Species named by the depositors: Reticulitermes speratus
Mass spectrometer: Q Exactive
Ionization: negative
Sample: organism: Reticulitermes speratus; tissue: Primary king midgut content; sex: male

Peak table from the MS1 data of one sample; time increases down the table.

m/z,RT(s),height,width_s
652.312,3419,5.3e4,16
338.049,3419,4.7e4,236
297.153,3422,4.3e4,146
340.986,3428,5.8e4,170
236.929,3428,4.6e4,87
582.744,3431,4.2e4,74
330.999,3433,6.5e4,585
363.955,3433,5.1e4,258
299.002,3451,2.1e5,720
615.710,3451,7.7e4,236
351.941,3453,5.6e4,416
465.786,3453,4.8e4,141
361.970,3455,9.2e4,405
658.712,3457,8.6e4,273
524.979,3462,5.2e4,282
440.923,3466,1.3e5,366
385.056,3466,5.3e4,251
268.007,3466,4.3e4,141
660.708,3471,2.9e5,308
371.004,3471,1.2e5,354
452.002,3471,8.1e4,122
416.845,3471,5.2e4,29
515.786,3471,4.5e4,120
241.946,3471,4.4e4,242
325.184,3473,9.1e4,638
315.892,3473,6.5e4,192
225.897,3479,6.1e4,273
309.856,3482,7.4e4,354
558.835,3486,1.8e5,246
420.840,3486,6.1e4,162
317.926,3488,6.6e4,321
398.877,3488,6.3e4,310
617.711,3499,4.2e4,74
366.905,3504,1.7e5,344
306.859,3504,5.5e4,319
524.884,3504,5.4e4,190
453.963,3508,4.1e4,93
232.931,3512,4.0e4,86
303.939,3514,4.5e4,108
463.033,3516,5.1e4,321
327.955,3518,1.8e5,338
305.860,3518,4.7e4,22
586.854,3518,4.5e4,242
370.002,3521,7.6e5,421
498.783,3521,3.8e5,319
350.858,3521,6.0e4,327
299.919,3521,5.5e4,256
469.780,3523,4.4e5,267
384.054,3523,2.9e5,403
555.837,3523,1.9e5,246
386.992,3523,6.4e4,372
453.786,3523,4.2e4,31
313.968,3528,2.0e5,356
652.312,3528,5.3e4,22
501.784,3530,4.4e4,71
467.784,3532,9.4e4,225
324.999,3532,6.7e4,300
336.858,3536,1.4e5,16
362.875,3536,4.8e4,38
520.214,3536,4.4e4,77
349.867,3539,7.3e4,12
322.001,3539,4.3e4,77
249.978,3541,1.1e6,476
231.931,3541,3.4e5,427
496.788,3541,9.3e4,271
553.838,3541,6.7e4,141
557.832,3543,8.9e5,271
571.884,3543,1.4e5,242
348.859,3543,1.1e5,319
497.786,3543,7.5e4,308
537.767,3543,7.2e4,223
390.870,3543,5.5e4,42
342.007,3545,1.6e5,403
266.968,3545,9.1e4,364
342.051,3545,4.8e4,246
553.741,3548,1.3e5,236
239.949,3548,1.2e5,356
352.853,3550,4.1e5,364
250.981,3550,8.8e4,396
252.916,3550,7.3e4,292
572.887,3550,4.4e4,36
264.030,3552,7.8e4,329
574.822,3552,4.7e4,139
432.819,3554,5.0e4,51
281.950,3557,2.8e5,370
502.778,3557,1.1e5,240
247.982,3557,7.7e4,419
368.006,3557,5.6e4,354
559.836,3557,5.6e4,157
500.783,3559,2.6e5,269
543.780,3559,1.0e5,212
511.791,3559,8.9e4,227
395.780,3559,5.5e4,53
353.855,3559,5.2e4,16
489.282,3559,4.9e4,25
479.741,3559,4.7e4,155
631.851,3559,4.5e4,64
483.832,3561,8.2e4,197
470.782,3561,6.3e4,248
